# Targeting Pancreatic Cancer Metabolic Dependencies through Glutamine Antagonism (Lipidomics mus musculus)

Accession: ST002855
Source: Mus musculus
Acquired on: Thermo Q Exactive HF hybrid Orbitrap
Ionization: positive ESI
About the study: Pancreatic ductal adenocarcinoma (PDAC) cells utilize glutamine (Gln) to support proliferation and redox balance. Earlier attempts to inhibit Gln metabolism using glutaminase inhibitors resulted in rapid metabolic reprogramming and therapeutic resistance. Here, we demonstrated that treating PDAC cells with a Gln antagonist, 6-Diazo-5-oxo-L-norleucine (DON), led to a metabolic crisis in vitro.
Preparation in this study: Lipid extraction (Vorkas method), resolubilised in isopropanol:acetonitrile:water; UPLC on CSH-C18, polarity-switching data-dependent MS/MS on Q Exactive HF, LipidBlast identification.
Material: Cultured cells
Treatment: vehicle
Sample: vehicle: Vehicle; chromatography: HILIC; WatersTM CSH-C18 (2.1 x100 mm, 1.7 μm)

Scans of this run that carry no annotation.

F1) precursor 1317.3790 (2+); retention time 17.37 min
105.2370:86
208.6442:100
240.6526:76
312.8662:87
372.8625:91
552.7606:87
1011.0106:89

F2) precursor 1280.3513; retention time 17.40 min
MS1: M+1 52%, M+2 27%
89.0555:10
111.9343:10
128.8895:10
167.0553:15
225.0440:10
288.1487:11
337.3047:11
415.7386:12
617.2094:10
1280.3558:100

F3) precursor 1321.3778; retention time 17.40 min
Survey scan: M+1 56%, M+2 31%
93.8285:78
134.7451:72
145.2188:79
430.5868:100

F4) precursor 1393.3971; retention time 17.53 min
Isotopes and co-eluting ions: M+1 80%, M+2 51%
165.7934:94
520.7023:100
868.1403:100
927.8348:97

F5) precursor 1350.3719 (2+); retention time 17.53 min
167.0556:14
225.0425:14
227.0222:9
239.0949:19
266.9999:5
285.0095:8
299.0617:20
344.9770:5
355.0695:14
359.0275:11
429.0888:15
503.1066:10
1333.3485:5
1350.3722:100

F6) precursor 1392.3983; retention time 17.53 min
125.8968:70
143.8746:90
517.5732:100
524.8116:89
880.4561:91

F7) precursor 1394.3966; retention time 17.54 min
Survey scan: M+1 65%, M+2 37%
139.8629:51
287.9846:63
464.1456:56
470.0468:62
1394.4056:100

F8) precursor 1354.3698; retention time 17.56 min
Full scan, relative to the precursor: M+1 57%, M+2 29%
167.0558:8
190.0712:4
225.0423:8
239.0954:11
255.8904:4
285.0076:4
299.0634:7
300.0619:6
355.0709:7
356.0693:5
357.0689:6
431.0887:3
1337.3402:5
1354.3689:100

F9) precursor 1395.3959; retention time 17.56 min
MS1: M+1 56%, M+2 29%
240.8654:47
303.8733:100
321.3279:52
1395.3846:73

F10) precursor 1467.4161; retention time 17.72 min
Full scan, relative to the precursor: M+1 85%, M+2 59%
116.4449:43
133.2148:49
178.3437:52
303.8111:100

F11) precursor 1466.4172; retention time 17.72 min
274.7337:100
974.9841:85

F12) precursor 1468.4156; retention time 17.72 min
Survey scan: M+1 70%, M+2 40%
104.2871:40
117.7295:39
222.3072:33
303.8655:100
611.4160:46
900.0381:42

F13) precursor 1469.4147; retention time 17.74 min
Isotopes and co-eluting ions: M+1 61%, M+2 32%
157.5585:71
990.1876:100

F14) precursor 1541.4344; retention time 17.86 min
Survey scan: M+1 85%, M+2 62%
113.0756:38
208.0596:34
303.8656:100
782.8272:35
864.7597:43
1315.9569:41

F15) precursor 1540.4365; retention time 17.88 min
141.7886:37
198.0914:40
215.4311:48
303.8167:100
403.6306:41
565.9880:44
873.1549:47
915.8247:46
1053.8212:52
1229.4934:43

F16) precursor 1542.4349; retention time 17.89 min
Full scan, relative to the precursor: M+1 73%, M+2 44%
139.7436:100

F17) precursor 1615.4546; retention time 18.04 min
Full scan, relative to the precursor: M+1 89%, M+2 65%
132.4817:44
303.8748:100
720.4965:51

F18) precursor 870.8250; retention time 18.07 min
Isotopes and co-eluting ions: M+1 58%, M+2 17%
62.7762:91
63.1785:100
68.3412:88
84.7466:88
140.4012:80
199.7966:93
336.3560:85

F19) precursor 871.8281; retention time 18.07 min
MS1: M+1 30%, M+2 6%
75.9291:93
92.1234:93
109.9413:86
271.1742:83
532.1391:86
847.5380:100

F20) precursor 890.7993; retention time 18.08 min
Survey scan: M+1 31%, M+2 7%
62.3121:76
108.9760:76
117.7192:100
142.3645:79
165.1427:96
232.2517:100

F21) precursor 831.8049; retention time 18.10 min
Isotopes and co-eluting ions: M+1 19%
69.0707:20
81.0705:24
94.0351:18
109.1015:24
133.9536:28
305.8057:17
375.9426:21
570.5409:24
571.5538:31
572.5579:51
831.8112:100

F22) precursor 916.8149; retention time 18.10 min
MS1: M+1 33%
79.9756:46
93.0214:44
303.8619:100
309.6649:48
316.8616:46
916.8091:63

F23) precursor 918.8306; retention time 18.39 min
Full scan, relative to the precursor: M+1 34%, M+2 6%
71.2249:77
153.7725:100
294.0375:89
521.9575:87
